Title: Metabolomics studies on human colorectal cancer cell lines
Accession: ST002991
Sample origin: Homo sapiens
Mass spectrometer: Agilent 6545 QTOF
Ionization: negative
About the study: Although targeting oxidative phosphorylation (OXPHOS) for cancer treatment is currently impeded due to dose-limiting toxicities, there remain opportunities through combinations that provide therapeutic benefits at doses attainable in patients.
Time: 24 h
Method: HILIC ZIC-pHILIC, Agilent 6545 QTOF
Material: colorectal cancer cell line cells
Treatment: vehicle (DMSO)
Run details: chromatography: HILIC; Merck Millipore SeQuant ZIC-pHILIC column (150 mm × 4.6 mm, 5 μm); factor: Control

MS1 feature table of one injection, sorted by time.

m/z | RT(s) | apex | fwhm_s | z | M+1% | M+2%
339.221 | 352 | 2.1e3 | 34 | - | - | -
293.196 | 352 | 2.6e3 | 12 | - | - | -
164.999 | 352 | 2.2e3 | 20 | - | - | -
108.997 | 354 | 2.4e3 | 28 | - | - | -
60.010 | 356 | 2.3e3 | 32 | - | - | -
164.035 | 356 | 3.4e3 | 46 | - | - | -
494.995 | 357 | 3.2e3 | 9 | - | - | -
416.111 | 358 | 4.2e3 | 8 | - | - | -
444.995 | 361 | 3.2e3 | 4 | - | - | -
237.143 | 361 | 2.7e3 | 19 | - | - | -
208.026 | 361 | 2.2e3 | 31 | - | - | -
190.031 | 362 | 5.0e3 | 128 | - | - | -
247.454 | 362 | 4.4e3 | 8 | - | - | -
354.051 | 364 | 2.7e3 | 19 | - | - | -
848.637 | 365 | 4.3e3 | 21 | - | - | -
293.196 | 365 | 3.0e3 | 13 | - | - | -
326.051 | 365 | 2.2e3 | 56 | - | - | -
354.073 | 365 | 2.1e3 | 19 | - | - | -
544.991 | 365 | 2.9e3 | 7 | - | - | -
120.053 | 366 | 5.7e3 | 9 | - | - | -
766.567 | 367 | 3.8e3 | 12 | - | - | -
326.033 | 369 | 2.5e3 | 16 | - | - | -
416.111 | 370 | 4.5e3 | 11 | - | - | -
716.528 | 371 | 2.1e3 | 7 | - | - | -
434.123 | 373 | 2.7e3 | 5 | - | - | -
436.088 | 373 | 5.5e3 | 97 | - | - | -
342.025 | 374 | 4.0e3 | 62 | - | - | -
433.067 | 375 | 2.1e3 | 110 | - | - | -
435.106 | 376 | 1.0e4 | 14 | - | - | -
471.966 | 377 | 2.9e3 | 24 | - | - | -
108.998 | 377 | 2.5e3 | 11 | - | - | -
352.098 | 377 | 6.7e3 | 10 | - | - | -
253.017 | 377 | 2.9e3 | 16 | - | - | -
339.222 | 377 | 2.8e3 | 8 | - | - | -
494.993 | 378 | 3.9e3 | 11 | - | - | -
235.025 | 380 | 2.2e3 | 45 | - | - | -
766.569 | 381 | 3.5e3 | 7 | - | - | -
250.976 | 381 | 2.9e3 | 14 | - | - | -
347.103 | 381 | 2.5e3 | 72 | - | - | -
434.123 | 381 | 2.9e3 | 4 | - | - | -
